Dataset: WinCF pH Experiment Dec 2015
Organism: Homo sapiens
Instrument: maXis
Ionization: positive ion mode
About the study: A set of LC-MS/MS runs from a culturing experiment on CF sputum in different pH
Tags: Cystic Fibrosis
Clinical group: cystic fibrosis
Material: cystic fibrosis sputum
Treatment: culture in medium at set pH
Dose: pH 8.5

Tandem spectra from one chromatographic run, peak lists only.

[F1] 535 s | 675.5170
(184.0709 155)
(197.2242 50)
(286.3113 74)
(311.2572 55)
(321.2376 114)
(337.2832 76)
(338.2866 78)
(355.2766 63)
(407.1582 77)
(477.6715 64)
(535.4678 58)
(537.5246 47)
(672.4164 56)
(675.5153 999)

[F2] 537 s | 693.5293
(123.1125 162)
(184.0739 999)
(186.1038 173)
(231.0966 138)
(252.2712 127)
(286.3045 140)
(291.1231 132)
(310.3176 192)
(375.3280 130)
(551.4996 179)
(673.4690 136)
(691.4197 233)
(691.4951 240)
(693.5296 436)

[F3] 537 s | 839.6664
(128.1276 79)
(139.8208 83)
(184.0709 999)
(185.0711 140)
(204.0831 115)
(494.5730 94)
(522.3589 118)
(575.5164 110)
(778.6183 137)
(782.6149 96)
(830.5094 79)
(836.6162 106)
(837.6641 94)
(839.6586 124)

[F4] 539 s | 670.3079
(142.1197 114)
(286.3053 249)
(311.2938 114)
(335.2501 143)
(337.2711 405)
(338.2743 121)
(597.2175 220)
(598.2245 160)
(599.4995 133)
(617.5154 282)
(618.5111 206)
(653.2808 999)
(654.2885 492)
(655.2746 171)

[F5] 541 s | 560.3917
(124.0880 203)
(164.0049 183)
(236.1234 208)
(254.1329 205)
(256.1699 183)
(287.3094 326)
(330.2516 183)
(448.2597 253)
(476.3432 189)
(500.3729 242)
(501.3676 265)
(558.3669 214)
(558.5240 225)
(560.3897 999)

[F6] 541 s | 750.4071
(124.9978 40)
(184.0715 999)
(185.0739 57)
(186.0789 61)
(286.3034 30)
(361.2650 28)
(495.5680 26)
(606.5475 55)
(709.3781 191)
(710.3863 148)
(711.3795 127)
(712.3906 52)
(747.6179 28)
(748.6089 29)

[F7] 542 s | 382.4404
(111.0932 137)
(124.9967 125)
(137.1283 127)
(145.1000 141)
(184.0700 165)
(184.1644 125)
(194.1874 132)
(213.1628 144)
(215.1994 146)
(222.1340 127)
(264.2671 127)
(322.3014 158)
(362.3284 130)
(382.4405 999)

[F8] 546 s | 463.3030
(111.0765 140)
(132.1073 180)
(141.0545 266)
(145.1145 160)
(159.1133 173)
(176.1098 140)
(351.1749 283)
(351.2290 153)
(351.2737 149)
(353.1915 299)
(377.2996 376)
(405.2779 185)
(461.3545 173)
(463.2985 999)

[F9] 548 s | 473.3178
(107.0512 337)
(120.0827 222)
(153.0525 852)
(171.0629 724)
(226.2490 341)
(244.2626 299)
(245.2663 295)
(249.0654 317)
(305.1270 728)
(305.1756 196)
(361.1897 999)
(362.1950 592)
(417.2499 332)
(417.2896 194)

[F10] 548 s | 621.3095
(184.0694 315)
(193.0359 195)
(215.1422 248)
(223.0501 182)
(271.2081 226)
(279.1140 559)
(280.1237 207)
(312.3242 252)
(335.1710 339)
(453.1199 265)
(509.1817 999)
(510.1884 366)
(565.2484 216)
(618.5980 212)

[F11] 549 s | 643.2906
(138.0540 47)
(205.0877 65)
(223.1051 49)
(254.1439 47)
(265.1501 59)
(286.3129 54)
(317.1754 45)
(332.2489 48)
(398.2089 57)
(460.3606 49)
(510.6572 46)
(511.2054 51)
(586.4053 74)
(643.2903 999)

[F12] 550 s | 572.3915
(118.0850 156)
(144.0776 174)
(173.1478 176)
(202.1189 251)
(235.0603 158)
(248.1251 400)
(248.1492 167)
(263.1533 167)
(266.1366 176)
(282.2490 172)
(460.2634 416)
(512.3729 235)
(531.3408 188)
(572.3947 999)

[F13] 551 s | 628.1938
(104.1087 207)
(136.0573 204)
(223.0647 494)
(225.0562 212)
(237.1070 198)
(239.1194 195)
(258.2762 344)
(286.3075 373)
(287.3130 204)
(293.1893 195)
(355.0681 999)
(356.0667 273)
(359.0331 201)
(510.5572 276)

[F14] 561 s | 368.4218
(99.0444 295)
(107.0841 98)
(121.1026 88)
(125.0012 133)
(127.0382 295)
(173.1387 103)
(184.0731 133)
(185.0856 85)
(264.2716 128)
(324.3249 135)
(334.3615 85)
(352.3541 282)
(353.3540 118)
(368.4227 999)

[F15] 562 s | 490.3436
(249.0676 40)
(267.1608 29)
(305.1277 204)
(361.1905 999)
(361.2414 30)
(362.1931 188)
(363.1981 31)
(417.2524 423)
(418.2576 173)
(431.3096 38)
(431.3413 26)
(432.3080 27)
(473.3159 125)
(474.3204 38)

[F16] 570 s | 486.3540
(132.0911 85)
(135.0687 87)
(147.1183 76)
(181.0507 77)
(186.1280 76)
(254.2546 79)
(254.2820 148)
(259.2803 125)
(262.1003 224)
(374.2284 844)
(375.2328 284)
(483.5306 412)
(484.5338 149)
(486.3537 999)

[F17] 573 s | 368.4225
(91.0580 147)
(106.0863 153)
(125.0164 119)
(125.0919 130)
(127.0393 181)
(168.1341 132)
(174.1361 143)
(184.0706 270)
(309.2060 138)
(310.1401 124)
(324.3253 170)
(338.1918 141)
(352.3539 121)
(368.4220 999)

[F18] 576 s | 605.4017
(225.0723 156)
(227.0885 129)
(230.1485 86)
(276.1514 126)
(286.3228 104)
(304.1552 97)
(322.1636 197)
(324.1670 99)
(493.2762 129)
(494.2881 120)
(545.3812 169)
(546.4037 93)
(603.4641 114)
(605.4024 999)

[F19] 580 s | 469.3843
(221.2309 67)
(226.2509 173)
(240.2689 128)
(244.2637 99)
(253.1874 69)
(254.2820 97)
(268.2981 90)
(322.3411 102)
(326.3044 226)
(340.3564 87)
(368.3534 135)
(450.4301 74)
(466.5401 76)
(469.3841 999)

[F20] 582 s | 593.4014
(151.0358 204)
(155.1433 156)
(211.0551 355)
(213.0741 692)
(264.2668 197)
(438.3885 164)
(481.2740 252)
(531.3638 267)
(533.3741 348)
(534.4009 287)
(591.3847 701)
(591.4872 169)
(591.5615 291)
(593.4002 999)

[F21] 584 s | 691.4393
(184.0723 88)
(223.0928 71)
(233.0737 79)
(251.0887 283)
(269.1002 107)
(320.1470 103)
(325.1645 110)
(549.4891 181)
(550.4982 102)
(631.4151 98)
(632.4257 67)
(688.4744 155)
(689.4841 212)
(691.4371 999)

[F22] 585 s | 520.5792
(250.1423 635)
(267.1534 160)
(268.1627 114)
(268.2929 97)
(270.3134 136)
(278.1354 90)
(282.3106 125)
(322.1929 199)
(407.2395 95)
(408.2715 96)
(409.2695 95)
(461.3569 103)
(518.4282 105)
(520.5825 999)

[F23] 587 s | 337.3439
(88.0783 999)
(95.0852 712)
(96.0902 737)
(102.0893 712)
(112.0738 712)
(113.1349 849)
(123.1102 824)
(150.0572 937)
(165.0937 787)
(176.0779 787)
(209.7890 687)
(260.9680 737)
(269.1597 674)
(321.3312 762)

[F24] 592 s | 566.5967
(149.0195 245)
(200.0988 154)
(254.2924 150)
(258.2833 309)
(282.2792 320)
(282.3108 266)
(283.3183 179)
(286.3123 286)
(359.3330 164)
(365.3613 168)
(394.3999 204)
(425.3975 999)
(426.3984 336)
(507.5701 159)

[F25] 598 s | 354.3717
(87.0997 138)
(102.0903 810)
(103.0921 135)
(116.1039 120)
(119.0895 111)
(124.9992 349)
(153.1296 147)
(179.1167 144)
(184.0708 999)
(252.2775 126)
(264.2650 499)
(265.2670 238)
(352.3593 180)
(354.3720 704)

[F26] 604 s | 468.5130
(105.0675 97)
(132.1028 95)
(149.0977 104)
(226.2493 95)
(240.2707 287)
(241.2702 168)
(254.2851 151)
(258.2722 219)
(268.3002 172)
(394.3724 130)
(408.4903 106)
(451.4978 148)
(466.5349 465)
(468.5154 999)

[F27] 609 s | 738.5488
(123.0419 48)
(164.0063 322)
(184.0714 999)
(185.0750 160)
(230.1385 49)
(597.4816 46)
(598.5181 44)
(599.5120 50)
(601.5177 48)
(695.4611 61)
(697.4777 50)
(735.4944 110)
(736.6361 46)
(738.5504 512)

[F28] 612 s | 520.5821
(137.0632 103)
(254.2836 91)
(268.2983 136)
(269.7148 90)
(270.3140 253)
(284.2762 111)
(464.5136 165)
(477.4026 103)
(492.5459 137)
(506.5326 100)
(506.5574 129)
(517.4161 142)
(518.5347 157)
(520.5778 999)

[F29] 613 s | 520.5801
(242.2802 70)
(254.2833 130)
(270.3130 111)
(280.2599 79)
(282.3102 72)
(284.2544 72)
(336.2977 62)
(464.5166 66)
(473.3884 66)
(478.4215 70)
(517.4146 68)
(518.4498 106)
(518.5377 145)
(520.5811 999)

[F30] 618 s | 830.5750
(184.0719 999)
(184.1076 130)
(185.0734 113)
(295.1172 124)
(322.3262 101)
(352.1674 112)
(353.1526 126)
(438.5007 158)
(439.5001 98)
(618.6110 93)
(689.6399 136)
(716.4748 100)
(828.5600 389)
(830.5745 473)

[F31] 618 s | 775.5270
(139.1493 136)
(184.0709 999)
(225.0530 108)
(268.1058 112)
(290.2924 115)
(320.1598 138)
(322.1371 145)
(337.1879 119)
(355.0691 152)
(423.2295 117)
(469.3399 141)
(508.5759 227)
(773.6344 251)
(775.5298 333)

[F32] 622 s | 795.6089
(132.1027 69)
(170.1254 77)
(286.3133 87)
(337.2612 70)
(408.8918 76)
(495.4974 69)
(508.5457 999)
(509.5470 963)
(510.5464 184)
(539.9338 81)
(623.3674 70)
(655.7319 72)
(725.5615 108)
(795.6057 140)

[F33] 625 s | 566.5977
(254.2869 395)
(264.2635 352)
(282.2754 366)
(282.3093 999)
(283.3177 245)
(286.3035 291)
(301.1274 242)
(354.2263 281)
(419.3109 267)
(509.5772 466)
(521.5806 348)
(563.4603 594)
(564.5518 270)
(564.6095 530)

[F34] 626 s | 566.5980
(230.1423 348)
(254.2773 445)
(264.2644 449)
(268.2985 420)
(278.2829 470)
(282.2720 361)
(282.3134 999)
(286.3075 441)
(504.4473 403)
(509.5475 336)
(563.4710 357)
(563.5469 369)
(564.4647 890)
(564.6063 814)

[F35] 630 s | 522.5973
(176.0651 24)
(254.2821 58)
(268.2982 64)
(270.3132 51)
(282.3150 127)
(283.3169 33)
(286.3024 40)
(464.5190 39)
(480.5153 106)
(481.5190 30)
(506.5239 28)
(506.5612 34)
(520.5803 148)
(522.5966 999)

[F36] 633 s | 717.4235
(184.0726 488)
(263.2334 221)
(338.2834 169)
(438.5028 118)
(495.1112 122)
(497.2769 999)
(498.2776 337)
(499.2806 165)
(575.5024 739)
(576.5070 349)
(577.5162 799)
(578.5248 182)
(579.5330 125)
(717.4220 248)

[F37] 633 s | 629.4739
(122.0965 85)
(124.0878 217)
(153.0850 109)
(166.1040 81)
(264.2648 127)
(265.2013 94)
(286.3073 96)
(317.2104 97)
(318.2052 87)
(510.5689 103)
(602.0446 77)
(626.6342 90)
(627.5324 116)
(629.4714 999)

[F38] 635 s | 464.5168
(93.0606 146)
(144.9966 165)
(156.1376 143)
(179.0975 146)
(207.0619 216)
(224.1586 141)
(242.2799 204)
(279.1520 163)
(406.1493 163)
(417.3042 139)
(462.4258 248)
(462.4671 202)
(462.9904 156)
(464.5154 999)

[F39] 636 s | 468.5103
(104.9692 122)
(136.1217 152)
(240.2621 142)
(244.2594 999)
(245.2614 238)
(254.2796 166)
(287.1746 160)
(448.4787 139)
(450.4952 272)
(451.5027 127)
(465.5178 220)
(466.3972 139)
(466.5294 608)
(468.5143 379)

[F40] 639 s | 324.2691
(112.0231 89)
(116.0500 107)
(126.0343 94)
(186.1034 107)
(198.0735 127)
(218.1134 120)
(230.1421 112)
(238.1575 109)
(280.1363 99)
(284.1567 109)
(286.3089 124)
(322.1579 181)
(322.7398 91)
(324.2701 999)

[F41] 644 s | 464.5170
(107.0841 71)
(120.0438 74)
(165.1092 71)
(196.2095 71)
(226.2477 84)
(279.1596 89)
(279.1895 127)
(286.3073 149)
(323.1837 81)
(337.1590 79)
(378.3963 76)
(392.2059 80)
(462.5097 100)
(464.5186 999)

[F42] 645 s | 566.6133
(124.0858 285)
(181.0489 842)
(254.2824 534)
(264.2802 250)
(268.3038 282)
(282.3148 999)
(283.3177 360)
(286.3076 723)
(300.2899 270)
(493.5421 224)
(510.5642 351)
(564.4371 285)
(564.6055 732)
(566.6157 473)

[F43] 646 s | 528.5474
(122.0732 140)
(125.0830 154)
(161.1326 184)
(254.2795 143)
(255.2927 213)
(270.3062 138)
(275.2035 140)
(284.2638 171)
(383.3767 149)
(507.5698 176)
(525.4561 198)
(525.5947 999)
(526.5777 435)
(528.5474 830)

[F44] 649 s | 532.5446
(109.0786 145)
(162.0482 147)
(210.9947 162)
(252.2684 140)
(263.9250 157)
(264.2666 183)
(461.3514 145)
(485.4404 133)
(491.3601 133)
(529.4594 304)
(530.3661 228)
(530.4810 138)
(530.5310 224)
(532.5435 999)

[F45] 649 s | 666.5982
(190.0956 156)
(199.0716 162)
(219.1136 143)
(264.2630 141)
(276.1206 467)
(277.1251 256)
(293.2848 137)
(469.4141 274)
(492.5753 141)
(510.5624 260)
(663.4678 141)
(663.6301 149)
(664.6180 147)
(666.5947 999)

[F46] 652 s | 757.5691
(124.9947 67)
(184.0716 999)
(185.0753 114)
(195.0003 44)
(227.0202 48)
(287.3122 41)
(355.0680 170)
(371.1016 83)
(522.5957 46)
(574.4949 56)
(645.4344 44)
(755.5347 64)
(755.6594 56)
(757.5701 82)

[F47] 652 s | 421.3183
(98.1001 116)
(121.0983 89)
(127.1105 89)
(133.0895 121)
(214.2152 91)
(216.9180 99)
(245.1083 94)
(273.0785 101)
(284.2914 195)
(345.1642 94)
(359.2704 106)
(373.2325 102)
(419.2391 112)
(421.3197 999)

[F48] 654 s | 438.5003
(123.0395 47)
(143.1190 51)
(179.1004 53)
(195.1190 54)
(198.2164 115)
(223.1570 65)
(226.2502 92)
(242.2523 68)
(243.2791 54)
(252.2676 56)
(300.1807 50)
(301.2149 48)
(408.4197 49)
(438.5010 999)

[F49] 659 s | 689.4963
(132.1025 164)
(149.1313 153)
(158.9650 140)
(213.1742 137)
(254.1183 131)
(257.0677 159)
(325.2773 135)
(356.1673 131)
(495.4347 135)
(510.5578 170)
(687.5519 175)
(687.5919 133)
(687.6759 233)
(689.4947 999)

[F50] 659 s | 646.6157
(124.0848 70)
(166.0964 71)
(262.2496 280)
(264.2666 999)
(265.2686 135)
(280.2659 62)
(281.2657 98)
(282.2774 185)
(576.5080 151)
(610.6036 61)
(628.6028 121)
(643.3685 67)
(644.5935 276)
(646.6248 84)

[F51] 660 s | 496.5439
(124.1122 95)
(242.2816 151)
(244.2622 177)
(254.2843 248)
(255.0353 86)
(255.2863 133)
(308.3222 82)
(413.3256 87)
(422.3948 292)
(424.4126 143)
(464.5267 117)
(486.7170 83)
(494.5640 870)
(496.5445 999)

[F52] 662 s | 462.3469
(121.0980 302)
(124.0848 266)
(137.1262 235)
(198.0963 298)
(220.1413 253)
(242.1938 244)
(242.2774 275)
(270.2370 235)
(328.1306 289)
(346.3463 262)
(367.3495 338)
(446.1820 244)
(459.4906 342)
(462.3454 999)

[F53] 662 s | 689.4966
(123.0859 55)
(125.0944 55)
(197.0790 57)
(241.0669 142)
(241.1893 45)
(242.0713 46)
(243.0484 48)
(271.1953 55)
(313.1271 51)
(321.2366 48)
(577.3631 50)
(631.4883 50)
(659.6312 49)
(689.4958 999)

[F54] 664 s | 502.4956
(96.0651 327)
(119.0833 250)
(181.0843 258)
(244.2625 250)
(247.1637 276)
(250.2486 237)
(254.2332 271)
(268.2577 340)
(320.3314 271)
(375.3827 276)
(403.3597 245)
(459.3768 293)
(500.5141 999)
(500.8094 323)

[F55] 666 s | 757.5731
(97.0752 49)
(124.0887 87)
(179.9884 45)
(184.0715 999)
(186.2374 49)
(227.1344 47)
(261.1361 44)
(487.5040 44)
(529.4866 48)
(539.3674 48)
(573.4909 49)
(641.5041 65)
(755.6742 65)
(757.5720 294)

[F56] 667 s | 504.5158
(125.9389 85)
(166.0919 77)
(199.2317 74)
(236.2358 71)
(238.2476 80)
(247.1013 72)
(268.2968 146)
(277.1476 90)
(312.3302 71)
(324.3398 103)
(459.3685 73)
(461.4800 72)
(491.4267 93)
(504.5143 999)

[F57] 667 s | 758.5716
(97.0810 45)
(124.0830 43)
(146.9784 42)
(184.0719 999)
(185.0744 107)
(186.0774 80)
(371.2575 52)
(755.4663 50)
(755.6825 77)
(755.8091 54)
(755.8652 42)
(756.4747 47)
(756.5461 52)
(758.5695 108)

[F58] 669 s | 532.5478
(123.0775 84)
(147.1189 97)
(163.1434 86)
(237.2177 84)
(260.1923 84)
(266.2798 92)
(270.3098 109)
(280.3007 87)
(305.3083 99)
(308.3001 105)
(433.3102 90)
(485.4395 102)
(529.5497 193)
(532.5464 999)

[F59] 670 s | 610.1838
(147.0661 189)
(149.0429 397)
(167.0538 204)
(221.0826 305)
(239.0949 235)
(267.0009 170)
(281.0507 186)
(282.3091 118)
(285.0054 262)
(299.0586 469)
(355.0693 999)
(356.0697 413)
(357.0699 157)
(359.0254 122)

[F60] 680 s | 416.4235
(106.0623 104)
(111.0809 87)
(132.0995 94)
(138.0731 123)
(147.0537 104)
(226.9514 76)
(239.1168 107)
(251.8363 79)
(266.1098 84)
(295.2016 79)
(371.1579 82)
(371.2498 94)
(414.3790 77)
(416.4239 999)

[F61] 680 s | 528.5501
(148.0801 72)
(258.2845 69)
(267.2851 69)
(283.3259 89)
(359.1990 68)
(507.5283 107)
(507.5564 70)
(508.1324 69)
(524.6021 67)
(525.6005 999)
(525.7058 109)
(526.5353 303)
(526.5883 315)
(528.5504 398)

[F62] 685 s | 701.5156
(124.1082 76)
(162.0802 78)
(163.0168 96)
(166.1219 73)
(181.0744 75)
(184.0995 999)
(185.1013 132)
(253.1045 112)
(286.1983 75)
(350.2098 89)
(562.5944 91)
(593.4799 68)
(643.6210 69)
(701.5140 800)

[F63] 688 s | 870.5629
(150.0645 180)
(165.1076 194)
(166.1115 51)
(184.0721 47)
(203.1103 51)
(204.1255 59)
(205.1063 47)
(205.1475 117)
(206.0997 47)
(207.1221 999)
(207.8264 55)
(208.1076 396)
(209.1035 627)
(213.1109 47)

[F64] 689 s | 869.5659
(106.0616 92)
(150.0645 103)
(165.1106 138)
(166.0912 77)
(204.1198 135)
(204.1238 71)
(206.1341 91)
(206.1586 61)
(206.8900 61)
(207.1205 999)
(208.1062 362)
(209.1044 556)
(210.1119 70)
(685.4348 99)

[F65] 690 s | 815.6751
(150.0997 545)
(150.1236 217)
(151.0933 464)
(151.1188 520)
(152.0801 999)
(152.1180 220)
(153.0778 235)
(153.1068 402)
(154.0941 332)
(184.0701 437)
(252.2623 260)
(264.2645 227)
(617.6000 214)
(635.6099 245)

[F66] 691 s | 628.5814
(97.1168 104)
(120.0923 135)
(125.1489 148)
(208.1679 106)
(299.0149 115)
(299.3416 126)
(499.5407 100)
(507.3607 124)
(560.5857 999)
(561.5818 141)
(567.6409 109)
(569.5372 113)
(626.7455 200)
(626.8361 152)

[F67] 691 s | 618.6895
(109.1155 97)
(126.1495 111)
(184.0922 91)
(264.3132 124)
(280.3041 108)
(356.4088 95)
(358.3068 104)
(370.3360 97)
(557.5296 171)
(560.5836 361)
(602.5998 93)
(615.6449 98)
(616.6705 168)
(618.6951 999)

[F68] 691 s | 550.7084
(95.1016 107)
(191.1753 123)
(228.0676 129)
(254.3194 337)
(266.1880 103)
(266.3192 107)
(268.3328 129)
(285.3240 116)
(297.3670 110)
(303.1477 119)
(309.3862 112)
(534.6459 166)
(548.6568 119)
(550.7087 999)

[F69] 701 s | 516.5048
(121.9969 149)
(126.0972 112)
(138.1337 129)
(165.0941 127)
(181.1582 145)
(254.2469 174)
(282.3110 123)
(326.3799 116)
(460.4467 155)
(471.3716 118)
(474.4554 121)
(498.5051 131)
(514.5362 999)
(516.5037 374)

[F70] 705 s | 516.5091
(103.1251 88)
(123.0924 74)
(132.1002 74)
(166.0938 70)
(183.1135 93)
(254.2799 87)
(269.2997 78)
(282.2744 135)
(283.2816 78)
(513.5686 135)
(514.4507 87)
(514.5305 999)
(514.6265 70)
(516.5043 111)

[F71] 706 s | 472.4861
(105.0714 79)
(118.0590 63)
(123.0418 65)
(163.1454 60)
(166.0939 63)
(172.1171 52)
(256.1538 60)
(258.2836 71)
(280.2964 67)
(463.0257 68)
(468.1733 51)
(469.5461 289)
(470.3712 199)
(472.4841 999)

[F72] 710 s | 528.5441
(149.1309 143)
(165.0932 114)
(268.3016 112)
(272.2989 177)
(273.2927 126)
(282.3117 102)
(283.3134 214)
(507.5721 108)
(524.5642 94)
(525.5992 999)
(525.6912 107)
(526.5330 263)
(526.5914 343)
(528.5456 245)

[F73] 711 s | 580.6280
(254.2817 845)
(255.2820 248)
(256.2614 203)
(257.2586 237)
(264.2646 268)
(268.2921 194)
(282.3114 999)
(283.3131 237)
(310.3098 217)
(492.5509 413)
(495.5616 279)
(520.5790 224)
(523.6022 197)
(536.5742 373)

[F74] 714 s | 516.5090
(124.0891 86)
(147.1086 92)
(148.1133 92)
(177.1133 102)
(255.2413 90)
(255.2854 96)
(274.3010 98)
(275.1248 87)
(282.2968 95)
(284.2943 96)
(287.3090 98)
(294.2857 105)
(384.0119 108)
(514.5341 999)

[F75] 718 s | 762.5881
(184.0718 999)
(185.0749 176)
(297.2543 72)
(431.0987 77)
(467.5424 78)
(482.5155 97)
(494.5272 76)
(651.5093 79)
(758.5671 108)
(759.5777 90)
(759.6797 75)
(759.7393 80)
(760.5722 78)
(762.5882 125)

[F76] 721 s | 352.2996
(113.0247 144)
(148.0865 128)
(154.1320 116)
(167.0660 102)
(168.1134 94)
(184.0708 110)
(199.1183 142)
(209.1957 102)
(221.1152 120)
(245.1973 94)
(279.0889 96)
(293.1473 134)
(309.1709 136)
(352.2990 999)

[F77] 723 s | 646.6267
(126.0789 172)
(152.0757 337)
(226.9483 245)
(250.2569 142)
(262.2537 176)
(264.2648 999)
(282.2709 369)
(284.2907 220)
(286.3054 230)
(582.5853 189)
(585.4743 147)
(643.5294 142)
(644.5871 147)
(646.6245 603)

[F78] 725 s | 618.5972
(119.0569 107)
(124.0383 117)
(124.0850 164)
(128.9592 109)
(208.1021 118)
(264.2693 166)
(272.2570 153)
(288.1691 136)
(336.1227 126)
(560.4780 109)
(615.4990 160)
(616.5235 464)
(616.5830 319)
(618.5935 999)

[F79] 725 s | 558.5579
(139.0885 84)
(231.0878 72)
(267.1190 83)
(286.3083 70)
(289.1560 72)
(290.3336 72)
(297.2798 80)
(302.2483 73)
(309.3016 72)
(414.0619 102)
(516.5016 99)
(517.5150 88)
(556.5790 121)
(558.5581 999)

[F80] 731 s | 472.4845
(95.0831 78)
(115.1373 103)
(125.1363 80)
(142.0932 82)
(203.0309 71)
(212.2343 84)
(213.2230 93)
(255.2947 76)
(281.0117 113)
(283.1552 71)
(427.3402 71)
(429.2686 93)
(431.2161 82)
(472.4860 999)

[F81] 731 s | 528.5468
(163.0332 138)
(227.2526 159)
(254.2444 151)
(254.2829 188)
(255.2886 153)
(269.3056 165)
(272.2895 134)
(273.2994 134)
(353.3992 136)
(507.5661 138)
(525.5979 999)
(526.5392 174)
(526.5889 448)
(528.5431 840)

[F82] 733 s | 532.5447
(134.9997 83)
(175.0746 93)
(277.1836 91)
(441.2579 101)
(459.8748 82)
(470.4868 112)
(494.5301 159)
(495.5374 86)
(529.5510 262)
(530.4828 102)
(530.5259 122)
(530.5400 132)
(530.5583 192)
(532.5421 999)

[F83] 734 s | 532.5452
(111.1206 62)
(129.0476 70)
(268.3074 115)
(284.2898 175)
(285.2598 62)
(296.2919 80)
(494.5269 74)
(495.5231 113)
(516.4787 80)
(518.5236 71)
(529.4489 65)
(529.5396 87)
(530.5179 117)
(532.5444 999)

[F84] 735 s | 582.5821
(254.2362 216)
(254.2809 546)
(255.2828 224)
(282.3151 999)
(283.3106 202)
(296.3308 194)
(298.3076 363)
(299.3040 191)
(311.2923 304)
(453.4922 176)
(510.5533 207)
(520.5809 220)
(579.3435 183)
(582.5821 513)

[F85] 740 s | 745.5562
(112.0862 192)
(124.0801 232)
(209.1009 266)
(309.0347 170)
(353.2650 176)
(369.3504 181)
(403.3098 234)
(417.7050 195)
(603.5248 221)
(605.5394 304)
(633.4438 186)
(743.6981 186)
(743.8035 261)
(745.5575 999)

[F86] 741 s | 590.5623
(192.1095 174)
(284.2905 247)
(286.3124 164)
(305.2271 159)
(307.3080 342)
(308.2911 782)
(325.3218 680)
(349.0186 190)
(385.3649 162)
(494.5679 193)
(548.6120 224)
(588.5334 245)
(588.5978 178)
(590.5645 999)

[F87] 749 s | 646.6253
(124.0841 98)
(252.2648 227)
(264.2648 999)
(282.2747 204)
(298.3131 106)
(352.4099 92)
(482.5405 101)
(520.5780 98)
(585.5275 95)
(586.4785 155)
(588.5311 255)
(632.6258 117)
(644.6116 112)
(646.6246 539)

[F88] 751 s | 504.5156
(114.8951 240)
(166.0972 255)
(194.1937 240)
(203.0267 309)
(282.3182 221)
(284.2948 290)
(285.3023 221)
(387.4068 252)
(433.3272 271)
(449.2503 221)
(466.5079 225)
(490.5287 278)
(502.5172 404)
(504.5117 999)

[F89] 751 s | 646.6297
(123.0908 90)
(131.0678 85)
(149.0301 78)
(262.2521 83)
(264.2668 999)
(282.2774 224)
(283.9875 94)
(300.2064 87)
(342.3047 81)
(483.5572 109)
(510.5872 91)
(587.5222 94)
(589.5288 116)
(646.6247 601)

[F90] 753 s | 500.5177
(118.0811 112)
(254.2933 123)
(255.0742 105)
(255.2890 154)
(258.2784 120)
(272.2929 109)
(288.3189 105)
(479.5349 170)
(480.5464 192)
(497.5752 999)
(498.4283 118)
(498.4706 123)
(498.5663 323)
(500.5202 484)

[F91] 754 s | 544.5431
(137.0564 108)
(179.1091 106)
(254.2395 124)
(264.2679 230)
(264.3226 114)
(271.0946 106)
(272.1562 108)
(283.3141 110)
(286.3091 155)
(310.1031 116)
(381.9941 108)
(541.5518 999)
(542.5644 626)
(544.5449 290)
